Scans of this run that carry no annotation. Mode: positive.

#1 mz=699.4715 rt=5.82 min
175.1309=0.05
176.1300=0.04
177.1113=0.05
199.0892=0.05
238.1161=0.06
244.1647=0.09
266.0107=0.04
273.1859=0.04
275.1255=0.06
275.2024=0.04
316.2006=0.04
337.0986=0.07
337.2311=0.04
337.2681=0.04
338.1064=0.04
360.2455=0.08
365.1279=0.04
390.1603=0.05
391.2687=0.04
397.3282=0.04
413.0024=0.05
427.1862=0.04
466.3667=0.05
506.3440=0.05
593.0598=0.04
596.0540=0.04
620.5128=0.04
638.3733=0.05
647.0411=0.04
657.4582=0.07
660.5845=0.05
679.8473=0.04
696.5441=0.06
696.9902=0.05
697.4689=0.12
699.4741=1.00

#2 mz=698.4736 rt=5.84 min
101.0580=0.17
117.0872=0.17
176.9567=0.17
199.1470=0.19
221.2284=0.20
229.1163=0.15
243.1599=0.28
251.0527=0.17
333.1783=0.17
337.0960=0.13
355.1772=0.16
375.0647=0.16
394.1578=0.20
403.2803=0.17
449.2911=0.17
469.7318=0.15
472.3456=0.20
488.9451=0.17
517.1066=0.22
521.2912=0.18
565.7289=0.14
572.6872=0.23
593.0258=0.17
596.0165=0.16
601.5297=0.17
610.6584=0.20
618.4068=0.20
638.9520=0.17
652.8832=0.18
655.0070=0.22
695.4059=0.18
695.4946=0.27
695.6352=0.20
696.4534=0.35
696.5659=0.20
698.4657=1.00

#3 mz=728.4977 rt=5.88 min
108.0808=0.13
117.0808=0.08
137.1016=0.13
157.1200=0.18
159.1376=0.10
166.1057=0.09
173.1221=0.08
178.1138=0.08
215.1415=0.10
224.1715=0.07
233.1759=0.16
234.8404=0.08
255.1931=0.07
271.1688=0.07
292.2413=0.10
295.1556=0.07
298.0278=0.10
329.2890=0.08
337.1056=0.28
338.1109=0.12
338.7176=0.08
369.2187=0.08
369.7907=0.08
371.2321=0.07
388.2414=0.08
413.2579=0.09
425.3912=0.10
431.1010=0.12
437.7846=0.07
447.2914=0.10
483.7422=0.09
597.0970=0.08
724.9455=0.11
725.5093=0.09
726.5179=0.07
728.4969=1.00

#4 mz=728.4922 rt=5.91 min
87.0348=0.04
97.0636=0.03
134.0866=0.03
137.1032=0.04
166.1266=0.04
175.1290=0.03
186.1266=0.06
193.1401=0.03
195.8056=0.03
244.1571=0.03
265.1096=0.04
293.2082=0.03
332.2348=0.03
337.0688=0.06
337.1089=0.09
337.1460=0.03
338.1108=0.04
358.2620=0.04
365.1450=0.04
369.2530=0.04
389.2529=0.06
413.2795=0.04
414.3011=0.05
424.8575=0.04
431.3076=0.03
447.8179=0.04
489.3795=0.03
505.3541=0.05
534.8796=0.03
543.8060=0.04
563.3536=0.05
607.5001=0.04
618.3241=0.04
725.0136=0.04
726.5264=0.13
728.4985=1.00

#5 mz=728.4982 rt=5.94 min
99.0629=0.03
101.1037=0.04
108.0821=0.03
121.0992=0.04
166.1272=0.04
175.1312=0.10
186.1263=0.07
195.1526=0.03
220.9142=0.03
229.1392=0.04
233.1776=0.09
245.1860=0.03
253.8423=0.05
261.1078=0.04
273.1838=0.06
278.8578=0.05
298.8772=0.04
313.1218=0.03
313.1937=0.03
331.2279=0.06
331.7326=0.03
337.1081=0.05
388.2820=0.04
389.2642=0.03
445.2732=0.05
447.2835=0.03
559.2250=0.03
619.4189=0.03
686.9680=0.04
690.6889=0.05
717.4965=0.03
724.4839=0.04
724.9634=0.04
726.0192=0.07
726.5165=0.04
728.4974=1.00

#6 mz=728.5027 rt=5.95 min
101.0589=0.05
101.0970=0.04
108.0846=0.05
117.0885=0.10
121.9641=0.04
144.0783=0.04
173.1278=0.04
175.1289=0.06
178.1105=0.04
186.1196=0.05
215.1416=0.06
233.1741=0.09
261.1414=0.04
272.1753=0.04
273.1844=0.04
302.2102=0.04
331.2288=0.04
337.1078=0.09
337.2417=0.04
371.2472=0.08
387.2462=0.04
389.2527=0.06
414.3015=0.05
425.3065=0.06
447.2924=0.07
487.2326=0.05
505.3354=0.05
522.3538=0.04
617.9955=0.06
685.4119=0.06
696.3914=0.04
716.8479=0.04
725.5554=0.06
726.0154=0.06
726.9867=0.05
728.5016=1.00

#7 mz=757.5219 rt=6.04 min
99.0771=0.03
117.0921=0.03
157.1201=0.03
166.1237=0.04
175.1274=0.03
195.0309=0.03
215.1679=0.04
221.1302=0.04
233.0810=0.02
267.2808=0.02
273.1854=0.03
291.2141=0.02
295.2220=0.03
337.1315=0.03
381.2964=0.02
389.2549=0.04
439.3097=0.04
525.8527=0.03
573.3710=0.03
583.8968=0.02
591.2241=0.03
637.2068=0.04
678.4995=0.03
678.8271=0.03
682.9497=0.03
704.7806=0.03
723.6494=0.03
737.4984=0.03
747.5688=0.03
749.5314=0.05
754.0095=0.03
754.5310=0.06
755.0236=0.04
755.5119=0.05
755.5511=0.04
757.5202=1.00

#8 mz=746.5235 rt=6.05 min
87.0402=0.22
99.0737=0.27
101.0838=0.16
157.1262=0.24
175.1282=0.18
185.0902=0.15
185.1092=0.22
186.1222=1.00
214.1375=0.23
215.1462=0.85
235.1588=0.26
244.1676=0.76
273.1850=0.90
273.6956=0.23
291.2162=0.21
302.2054=0.26
302.7121=0.20
330.2151=0.15
331.2298=0.30
355.0713=0.15
360.7599=0.17
389.2654=0.25
391.2580=0.17
407.3011=0.15
447.2886=0.24
487.3256=0.17
503.3229=0.20
561.3497=0.18
563.3773=0.18
622.4387=0.17
677.4525=0.15
679.4560=0.20
680.4766=0.20
713.3860=0.17
737.4898=0.15
744.8396=0.52

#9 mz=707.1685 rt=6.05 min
149.0436=0.03
223.0609=0.05
225.0611=0.05
226.0600=0.03
227.0405=0.04
253.0843=0.03
286.0199=0.03
297.0844=0.07
299.0792=0.03
301.0592=0.05
337.1097=0.03
343.0172=0.03
355.0688=0.10
356.0762=0.07
357.0605=0.07
358.0688=0.04
359.0278=0.04
361.0259=0.03
362.0327=0.04
365.1322=0.04
365.1653=0.03
371.1047=0.04
372.1003=0.04
373.0738=0.04
373.1164=0.06
374.0988=0.03
432.0920=0.03
445.1236=0.05
446.1159=0.04
447.1226=0.07
447.1506=0.05
495.2161=0.03
653.1490=0.04
684.0618=0.03
705.5467=0.04
707.1669=1.00

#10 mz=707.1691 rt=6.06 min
167.0681=0.02
223.0626=0.05
224.0688=0.03
225.0568=0.03
227.0563=0.03
282.0455=0.02
285.0399=0.02
286.9897=0.02
296.1059=0.02
298.0826=0.02
299.0627=0.06
300.0616=0.02
301.0657=0.04
343.0450=0.02
355.0668=0.06
356.0716=0.04
357.0714=0.06
358.0809=0.02
359.0233=0.03
360.0295=0.02
363.0315=0.02
365.1376=0.04
366.1401=0.04
371.1062=0.04
372.1034=0.08
373.1007=0.10
374.0981=0.03
375.0756=0.03
429.0899=0.03
431.0818=0.02
431.1124=0.02
432.0872=0.02
445.1185=0.03
447.1155=0.04
448.1198=0.03
707.1694=1.00

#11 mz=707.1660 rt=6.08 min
115.1072=0.04
207.0331=0.04
209.0740=0.04
223.0648=0.08
224.0728=0.06
225.0551=0.03
226.0476=0.05
266.9887=0.04
285.0063=0.05
287.9241=0.05
288.0090=0.04
297.0880=0.06
300.0732=0.07
349.2083=0.03
355.0647=0.04
356.0718=0.07
357.0667=0.12
358.0713=0.03
359.0402=0.05
361.0242=0.04
362.0377=0.05
365.1052=0.05
365.1347=0.07
366.1296=0.05
371.1017=0.10
372.1050=0.07
373.1021=0.04
431.0871=0.09
446.1328=0.04
447.1103=0.04
502.9811=0.05
606.4881=0.04
667.5654=0.05
703.0336=0.05
705.1933=0.03
707.1660=1.00

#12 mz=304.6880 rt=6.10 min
81.0280=0.31
81.0663=0.23
116.9670=0.65
139.9856=0.26
150.9512=0.30
151.1082=0.30
155.1087=0.37
171.9710=0.59
193.8891=0.35
205.1266=0.50
205.1971=0.31
207.0987=0.26
209.9060=0.43
211.1465=0.22
230.8632=0.41
236.8468=0.22
238.9124=0.37
241.1607=0.38
241.8655=0.22
246.1478=0.27
252.8895=0.24
253.1490=0.23
253.9082=0.34
257.0565=0.23
257.1858=0.28
263.8945=0.43
285.1828=0.53
293.6828=0.55
294.1771=1.00
297.8768=0.35
298.9054=0.50
299.0544=0.26
303.1381=0.78
303.1664=0.58

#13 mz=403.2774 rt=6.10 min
136.0502=0.31
148.9645=0.53
164.0785=0.40
168.0005=0.24
179.1017=0.47
184.0007=0.24
187.0978=0.26
190.0789=0.36
229.9027=0.26
245.9354=0.41
249.0099=0.33
251.1282=0.24
303.7807=0.23
305.8071=0.30
306.9213=0.26
309.9704=0.36
316.9853=0.33
317.9854=0.24
319.8759=0.27
320.0865=0.27
324.2319=0.27
326.9884=0.36
333.8055=0.37
356.8260=0.34
356.9821=0.37
360.9339=0.53
367.9888=0.81
377.0034=0.39
379.9644=0.30
381.0007=0.44
385.2883=0.26
393.9684=0.37
398.7928=0.41
401.2614=1.00

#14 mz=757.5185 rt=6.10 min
87.0397=0.06
108.0790=0.08
117.0864=0.10
159.1352=0.05
175.0674=0.08
186.1198=0.07
215.1253=0.06
233.1743=0.07
255.0565=0.07
325.1717=0.05
359.2065=0.06
363.2977=0.05
363.9076=0.07
371.2385=0.05
428.1314=0.06
443.0376=0.06
465.3608=0.05
472.7674=0.06
599.0921=0.07
601.6082=0.05
619.4058=0.06
622.4051=0.08
623.4082=0.05
640.4561=0.05
679.4689=0.09
686.7950=0.07
691.8698=0.07
713.4684=0.08
729.6580=0.05
735.4960=0.07
739.1044=0.07
752.5081=0.08
754.4053=0.05
754.8749=0.05
755.5344=0.06
757.5184=1.00

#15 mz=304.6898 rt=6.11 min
82.9409=0.77
97.0594=0.33
139.9865=0.48
143.9807=0.54
150.9537=1.00
151.1473=0.44
160.1080=0.37
171.9728=0.37
179.1816=0.54
205.1552=0.42
218.8622=0.40
229.1584=0.46
235.2161=0.46
238.8831=0.35
238.9092=0.60
244.8862=0.44
247.0640=0.52
249.1544=0.60
252.9112=0.71
257.1697=0.54
262.8987=0.42
272.1627=0.69
275.9088=0.35
280.9032=0.48
285.0284=0.33
293.1856=0.42
294.2046=0.69
299.8894=0.69
303.1349=0.71

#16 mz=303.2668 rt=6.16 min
81.0230=0.25
177.0024=0.21
228.9001=0.24
232.8636=0.36
236.8648=0.28
236.8921=0.24
249.8896=0.30
252.9052=0.39
263.0970=0.18
279.9206=0.37
280.9023=1.00
282.9058=0.30
284.8138=0.22
297.9037=0.26
298.9074=0.26
301.1471=0.21

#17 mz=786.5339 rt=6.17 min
117.0750=0.06
173.9070=0.08
197.1459=0.07
203.1794=0.06
223.2023=0.05
280.0018=0.06
283.1186=0.06
331.2262=0.07
337.0995=0.12
365.1450=0.09
366.1385=0.06
371.2170=0.05
401.0028=0.05
405.2245=0.08
442.2982=0.07
443.3004=0.07
452.7967=0.06
483.3962=0.08
517.0220=0.06
518.9474=0.06
537.2142=0.06
554.4505=0.06
554.8696=0.08
560.5884=0.07
620.1133=0.08
621.4886=0.05
649.4930=0.08
727.8091=0.07
775.5463=0.07
783.5327=0.07
783.6671=0.07
783.8639=0.08
784.5297=0.06
784.8920=0.08
785.0294=0.09
786.5373=1.00

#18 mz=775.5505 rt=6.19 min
81.0241=0.15
99.0759=0.39
101.0939=0.28
117.0876=0.34
157.0938=0.24
157.1209=0.25
175.1321=0.65
185.1147=0.28
186.1229=0.68
197.1162=0.12
214.1390=0.25
215.1437=1.00
233.1742=0.27
244.1647=0.69
264.1786=0.17
273.1876=0.49
293.2278=0.12
302.2069=0.19
331.2272=0.47
339.2259=0.12
360.2557=0.37
389.2764=0.28
447.2918=0.17
503.3211=0.19
505.3332=0.22
545.3933=0.15
561.3628=0.12
563.3870=0.12
619.3932=0.15
621.4127=0.23
623.4305=0.14
677.4540=0.14
737.4893=0.27
739.5246=0.15
771.5079=0.13
771.9987=0.23

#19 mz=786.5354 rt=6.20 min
117.0922=0.03
147.1146=0.02
175.1322=0.04
177.1154=0.03
184.8867=0.02
189.0099=0.02
189.1223=0.03
215.1309=0.04
244.1628=0.05
275.2372=0.02
286.0412=0.03
301.1941=0.02
302.2061=0.03
307.0380=0.03
365.1342=0.05
389.2555=0.03
390.2736=0.02
403.2708=0.03
404.3047=0.03
434.3135=0.03
438.4546=0.03
447.3375=0.03
454.3623=0.03
467.2859=0.03
612.2072=0.03
621.3399=0.02
621.4218=0.02
707.2993=0.04
767.1422=0.02
783.5107=0.04
783.5945=0.04
783.8636=0.07
784.0673=0.07
784.2075=0.03
784.5618=0.03
786.5353=1.00

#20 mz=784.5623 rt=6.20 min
101.0906=0.29
144.0784=0.42
167.0538=0.28
173.0809=0.42
173.1203=0.34
195.1445=0.43
235.1553=0.28
273.1885=0.76
281.1754=0.63
311.7689=0.34
337.1147=0.33
337.2416=0.64
360.2485=0.42
365.1197=0.37
398.9329=0.28
400.2234=0.28
403.2783=0.36
418.2993=0.38
437.0921=0.38
440.7767=0.28
475.1100=0.41
485.4898=0.34
519.0451=0.29
543.1992=0.33
560.4203=0.37
562.3806=0.28
581.4175=0.29
591.3582=0.33
621.4152=0.43
622.0109=0.38
659.9265=0.29
665.8017=0.32
764.9540=0.30
778.2095=0.36
781.6088=0.38
784.5711=1.00

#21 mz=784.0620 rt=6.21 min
117.0880=0.89
133.0857=0.45
175.1359=0.59
190.8914=0.45
195.1520=0.55
234.1731=0.57
261.1238=0.41
290.8285=0.41
292.9218=0.41
295.1588=0.48
311.2086=0.61
341.1891=0.64
368.2183=0.57
415.9143=0.48
419.2250=0.43
445.2713=0.66
453.1933=0.55
493.2291=0.50
505.3293=0.61
529.3010=0.57
563.3802=0.64
601.3929=0.66
612.9214=0.59
619.4556=0.45
620.9219=0.57
638.9111=0.75
645.5173=0.41
714.8249=0.57
719.4775=0.48
720.7484=0.59
737.4999=0.84
775.5449=1.00
781.5050=0.41
781.5430=0.52
781.5796=0.48
784.0538=0.98

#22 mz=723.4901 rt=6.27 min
108.0829=0.08
117.0854=0.07
175.1305=0.16
193.1528=0.07
197.0645=0.07
238.0813=0.09
249.1663=0.07
251.0552=0.08
291.2160=0.12
318.0504=0.07
320.8580=0.06
327.0869=0.06
369.2689=0.10
383.1374=0.29
439.2004=0.10
463.7151=0.07
479.3082=0.08
495.2759=0.22
497.2724=0.08
503.2192=0.08
522.4093=0.08
531.8398=0.09
551.3274=0.54
552.3340=0.20
607.3950=0.35
607.4875=0.08
608.4005=0.30
663.4568=1.00
664.4531=0.53
665.4597=0.12
668.5803=0.08
679.2361=0.07
681.1183=0.08
685.4288=0.55
686.4380=0.12
703.4644=0.06

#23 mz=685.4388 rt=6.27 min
111.0747=0.04
117.0880=0.07
137.1044=0.04
175.1149=0.04
175.1369=0.05
188.9090=0.03
203.1776=0.05
206.1169=0.06
241.0378=0.04
309.1667=0.04
338.1143=0.03
342.7786=0.05
366.1539=0.05
368.1467=0.04
378.0683=0.06
383.0161=0.03
414.3076=0.06
421.3831=0.03
445.3216=0.06
452.9833=0.06
494.9429=0.04
500.2999=0.05
513.1918=0.04
516.8443=0.05
550.5037=0.04
559.9570=0.04
564.6229=0.03
575.0513=0.04
592.1075=0.04
594.0009=0.03
594.2169=0.05
630.0309=0.05
666.6251=0.04
668.6427=0.05
683.1306=0.04
685.4421=1.00

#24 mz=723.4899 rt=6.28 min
137.1053=0.03
157.1003=0.03
157.1273=0.02
166.1233=0.04
175.1303=0.11
187.1393=0.02
234.1808=0.02
291.2169=0.02
327.0800=0.03
366.1619=0.02
383.1466=0.02
439.2014=0.10
441.2138=0.04
478.0161=0.04
483.3483=0.02
495.2663=0.20
495.3279=0.03
496.2658=0.06
551.3293=0.42
552.3318=0.13
553.3354=0.04
593.4912=0.02
607.3937=0.30
608.3926=0.22
609.0205=0.03
656.7401=0.03
663.4567=1.00
664.4540=0.52
665.4560=0.10
666.4999=0.04
680.4523=0.03
685.4362=0.27
686.4285=0.10
697.2515=0.03
700.0195=0.03
721.5517=0.03

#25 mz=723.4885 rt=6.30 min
99.0795=0.02
117.0908=0.05
137.1048=0.03
195.1457=0.02
204.1505=0.01
286.7257=0.02
309.1217=0.01
327.0834=0.04
328.0790=0.02
365.1443=0.03
383.1445=0.05
384.1555=0.04
439.1982=0.10
456.7117=0.02
490.0092=0.02
495.1663=0.02
495.2644=0.15
496.2668=0.06
496.5362=0.01
551.1904=0.01
551.3289=0.25
552.3309=0.03
589.0386=0.03
607.3259=0.03
607.3890=0.33
608.3952=0.15
609.4004=0.04
663.4532=1.00
664.3644=0.02
664.4583=0.45
665.4619=0.20
666.4631=0.03
685.4365=0.32
686.4370=0.10
687.4645=0.02
721.4745=0.02

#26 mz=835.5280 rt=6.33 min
97.0585=0.07
99.0749=0.13
157.1202=0.08
168.0858=0.08
173.0748=1.00
174.0815=0.38
186.1239=0.07
194.1042=0.07
195.1476=0.11
219.1652=0.08
244.1624=0.08
256.2177=0.10
301.2000=0.10
302.2031=0.09
302.6978=0.07
319.0397=0.16
319.1612=0.07
331.2398=0.09
337.1031=0.07
346.6990=0.11
360.2681=0.09
389.2630=0.09
390.2766=0.09
403.2876=0.09
505.3338=0.09
515.3290=0.09
543.3873=0.08
563.3657=0.13
607.3928=0.11
619.7831=0.07
621.4203=0.16
686.9995=0.07
690.8542=0.07
703.4600=0.07
804.5666=0.08
813.0327=0.07

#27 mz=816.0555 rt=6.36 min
150.1007=0.03
152.0809=0.05
175.1380=0.03
176.1331=0.03
186.1230=0.03
187.1250=0.02
233.0558=0.04
273.1944=0.03
301.1484=0.04
307.1906=0.02
314.1974=0.02
337.1106=0.03
358.2077=0.03
361.0401=0.03
389.2542=0.02
447.2943=0.03
467.3077=0.02
495.2866=0.03
505.3362=0.03
524.8549=0.02
526.8557=0.02
554.3815=0.03
579.7955=0.03
583.3678=0.03
608.3842=0.03
626.9559=0.02
676.4087=0.03
745.9099=0.03
752.9972=0.03
809.0116=0.03
812.9792=0.03
813.0857=0.05
813.4219=0.03
813.5723=0.08
813.6315=0.04
816.0607=1.00

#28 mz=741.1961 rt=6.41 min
149.0439=0.07
166.1244=0.05
167.0545=0.12
175.1276=0.05
221.0929=0.08
225.0416=0.18
239.0954=0.33
281.0486=0.15
282.0479=0.04
285.0106=0.05
295.0991=0.07
299.0630=1.00
300.0606=0.28
301.0528=0.16
341.0226=0.06
344.9756=0.07
355.0741=0.17
356.0719=0.07
357.0706=0.07
359.0329=0.31
360.0181=0.07
369.1263=0.08
371.1157=0.04
415.0421=0.16
416.0383=0.17
417.0405=0.07
418.9993=0.05
429.0894=0.40
430.0899=0.17
431.0835=0.13
432.0824=0.08
475.0001=0.05
503.1078=0.77
504.1078=0.24
505.1065=0.27
506.1099=0.07

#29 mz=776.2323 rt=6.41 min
102.0956=0.06
207.0320=0.06
209.0158=0.06
223.0625=0.39
224.0618=0.08
225.0397=0.08
241.0908=0.07
281.0514=0.12
282.0466=0.07
297.0844=0.19
298.0815=0.21
299.0612=0.39
300.0602=0.22
301.0620=0.08
302.0581=0.08
341.0286=0.12
355.0685=0.64
356.0673=0.18
357.0780=0.08
359.0287=0.42
359.0706=0.06
360.0284=0.15
371.1014=1.00
372.1053=0.36
373.0879=0.18
429.0880=0.23
430.0722=0.08
445.1225=0.22
446.1256=0.19
503.1136=0.10
504.1087=0.12
505.1125=0.12
519.1448=0.08
520.1370=0.07
742.2067=0.06
776.2391=0.08

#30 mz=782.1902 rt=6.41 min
117.0899=0.07
137.1051=0.07
145.0844=0.07
159.1400=0.09
175.1307=0.10
225.0626=0.09
239.0903=0.06
262.1883=0.07
285.0167=0.10
291.2129=0.06
299.0636=0.25
300.0540=0.10
301.0612=0.10
341.0093=0.09
355.0626=0.13
356.0744=0.21
357.0615=0.15
358.0717=0.09
359.0291=0.12
361.0216=0.09
362.0295=0.08
364.7726=0.07
371.0911=0.17
372.0986=0.14
373.1021=0.21
374.1045=0.07
403.2746=0.09
431.0811=0.07
432.9510=0.07
435.0749=0.07
447.0929=0.09
447.1299=0.07
448.1121=0.08
718.5744=0.07
779.2060=0.10
782.1877=1.00

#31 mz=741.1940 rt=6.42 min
149.0444=0.10
150.0431=0.04
167.0518=0.07
225.0417=0.16
239.0941=0.20
240.0959=0.06
281.0473=0.16
282.0482=0.05
283.0247=0.05
295.1016=0.05
299.0615=1.00
300.0628=0.19
301.0602=0.11
327.9654=0.04
341.0185=0.06
344.9767=0.07
345.9742=0.04
355.0689=0.22
356.0699=0.04
357.0709=0.04
359.0299=0.22
360.0288=0.14
361.0135=0.04
369.1266=0.04
373.0772=0.04
409.2760=0.03
415.0333=0.15
416.0356=0.14
417.0370=0.04
429.0916=0.30
430.0916=0.10
430.1303=0.03
503.1057=0.43
504.1114=0.27
505.1073=0.16
506.1110=0.04

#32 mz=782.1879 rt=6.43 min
87.0401=0.08
117.0880=0.14
123.1007=0.07
136.0527=0.08
175.1304=0.10
177.0627=0.06
181.0478=0.07
209.0125=0.07
285.0116=0.07
297.0875=0.05
298.0807=0.08
299.0480=0.06
299.0814=0.07
300.0618=0.08
350.2031=0.06
355.0618=0.16
357.0636=0.12
358.0719=0.10
361.0280=0.09
362.0276=0.07
365.1359=0.08
372.0885=0.11
373.1014=0.16
374.1007=0.15
429.0916=0.06
431.0831=0.11
433.1363=0.06
445.1283=0.11
446.1198=0.11
447.1160=0.13
532.8883=0.07
623.3478=0.06
688.1490=0.06
751.4946=0.08
778.2280=0.07
782.1878=1.00

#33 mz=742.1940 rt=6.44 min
147.0639=0.06
149.0484=0.09
167.0548=0.20
168.0496=0.06
207.0313=0.06
225.0416=0.09
239.0954=0.27
281.0523=0.13
282.0528=0.05
295.1041=0.12
297.0812=0.05
299.0594=1.00
300.0617=0.34
301.0625=0.14
302.1057=0.05
341.0204=0.10
344.9843=0.08
355.0734=0.49
356.0759=0.09
357.0597=0.08
359.0308=0.35
360.0260=0.20
361.0214=0.06
365.1373=0.08
369.1204=0.07
415.0369=0.44
416.0379=0.13
417.0228=0.08
429.0896=0.43
430.0947=0.11
431.0854=0.17
503.1037=0.58
504.1123=0.32
505.1025=0.34
506.1021=0.20
521.1238=0.05

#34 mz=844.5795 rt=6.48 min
115.0701=0.06
174.1192=0.06
201.8834=0.06
205.9711=0.06
231.1603=0.05
233.1683=0.04
235.1602=0.05
247.1677=0.04
313.0103=0.05
337.1086=0.07
360.2416=0.05
366.1223=0.04
374.7474=0.05
414.7276=0.05
447.2829=0.04
461.2186=0.05
468.9466=0.08
496.0902=0.04
519.1697=0.04
572.9623=0.07
618.4459=0.05
722.8985=0.06
736.4706=0.05
737.5024=0.07
808.5220=0.05
820.0189=0.06
825.9147=0.05
826.7842=0.05
840.7606=0.05
841.2252=0.04
841.7631=0.04
841.9097=0.07
842.1083=0.07
842.5468=0.04
842.6069=0.07
844.5822=1.00

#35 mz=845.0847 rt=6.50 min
87.0401=0.05
178.9895=0.04
251.0030=0.04
299.2322=0.03
315.1898=0.03
337.1054=0.05
361.1475=0.03
380.7668=0.05
389.2433=0.03
403.2780=0.03
404.6642=0.03
432.7372=0.03
452.7448=0.03
457.0429=0.04
506.3195=0.03
621.4250=0.03
630.7734=0.04
678.4656=0.04
682.6257=0.03
711.0096=0.03
719.9955=0.03
728.3356=0.03
783.2810=0.05
784.7352=0.03
796.5456=0.04
803.5551=0.05
819.3789=0.03
830.4991=0.04
834.0896=0.03
841.4388=0.03
841.6971=0.04
841.9157=0.04
842.1060=0.03
843.1286=0.08
843.5779=0.09
845.0832=1.00

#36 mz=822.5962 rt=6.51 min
83.0780=0.08
87.0394=0.10
99.0781=0.33
101.0928=0.42
108.0833=0.27
115.0718=0.38
117.0882=1.00
137.1028=0.36
157.1216=0.28
159.1299=0.09
166.1236=0.20
173.1157=0.19
175.1310=0.93
176.1359=0.18
195.1454=0.15
204.1594=0.25
224.1713=0.20
233.1735=0.85
262.1956=0.59
271.7059=0.13
289.2094=0.18
291.2151=0.64
291.7164=0.09
320.2370=0.27
349.2617=0.34
367.2663=0.12
407.3064=0.11
425.3092=0.27
429.0790=0.09
436.3542=0.09
483.3614=0.11
522.1375=0.09
582.4207=0.09
593.4492=0.09
599.4342=0.10
764.8486=0.09

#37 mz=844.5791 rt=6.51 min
81.0247=0.02
157.1205=0.04
166.1151=0.04
175.1334=0.05
177.1172=0.06
200.1193=0.03
244.1643=0.05
291.2181=0.02
332.7299=0.03
337.1112=0.03
342.7281=0.04
351.0509=0.03
353.0718=0.04
403.2774=0.02
463.2672=0.03
506.9641=0.03
517.0283=0.03
551.2018=0.03
582.9282=0.03
585.1208=0.03
592.4035=0.03
610.0157=0.03
617.4020=0.03
621.7208=0.03
663.4515=0.03
682.6360=0.05
715.5292=0.04
795.5377=0.03
796.0536=0.02
840.9856=0.02
841.3737=0.03
841.5663=0.04
841.6452=0.04
842.1028=0.09
842.5952=0.05
844.5809=1.00

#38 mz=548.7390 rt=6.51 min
99.0776=0.16
108.0817=1.00
115.0723=0.16
117.0805=0.23
137.1034=0.25
145.0833=0.18
166.1160=0.17
175.1289=0.49
211.0188=0.17
233.0802=0.59
233.1837=0.18
234.1779=0.30
262.9994=0.17
265.9382=0.16
298.3403=0.17
309.2260=0.34
325.2025=0.18
349.0710=0.20
350.2901=0.27
377.1718=0.19
381.8013=0.46
411.9708=0.17
414.7101=0.23
419.1968=0.17
433.8406=0.22
448.1504=0.28
463.0279=0.21
467.1171=0.23
475.0571=0.19
487.8104=0.17
489.3345=0.35
492.2028=0.17
501.9372=0.35
524.0150=0.33
535.2839=0.45
547.1296=0.19

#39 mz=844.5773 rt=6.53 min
115.0533=0.02
224.0573=0.02
235.8274=0.03
236.2256=0.02
274.3320=0.04
337.0939=0.03
343.8246=0.02
365.1331=0.03
389.2654=0.03
389.7778=0.02
403.2865=0.03
415.8139=0.02
419.2995=0.03
441.6829=0.02
505.3309=0.05
506.3376=0.02
550.1447=0.02
563.3908=0.07
618.0253=0.02
622.4234=0.03
680.4639=0.02
716.5526=0.02
736.4865=0.02
768.8363=0.02
781.0162=0.03
782.0450=0.02
795.5615=0.03
796.5466=0.03
835.0951=0.02
841.5679=0.04
841.7093=0.02
841.9078=0.02
842.0886=0.05
842.6106=0.04
842.9391=0.02
844.5774=1.00

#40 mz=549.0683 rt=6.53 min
82.9440=0.20
99.0756=0.21
101.0953=0.21
108.0825=0.45
111.0740=0.18
115.0739=0.31
117.0886=1.00
137.1028=0.32
157.1190=0.20
165.1595=0.26
167.0221=0.19
173.0095=0.26
195.1519=0.29
199.0881=0.34
233.1734=0.18
262.1868=0.31
282.2929=0.25
293.2096=0.21
305.1680=0.19
309.2355=0.28
327.3333=0.20
337.1047=0.19
338.9719=0.18
349.3045=0.27
353.2592=0.22
359.2428=0.25
363.1838=0.29
392.7943=0.33
465.7813=0.30
468.0793=0.18
473.0597=0.22
483.9570=0.29
485.8508=0.29
500.0996=0.25
503.1636=0.29
533.3084=0.29

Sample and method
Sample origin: Homo sapiens
Mass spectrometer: maXis
Sample: material: feces; clinical group: healthy
Dataset: DrugMetabolism
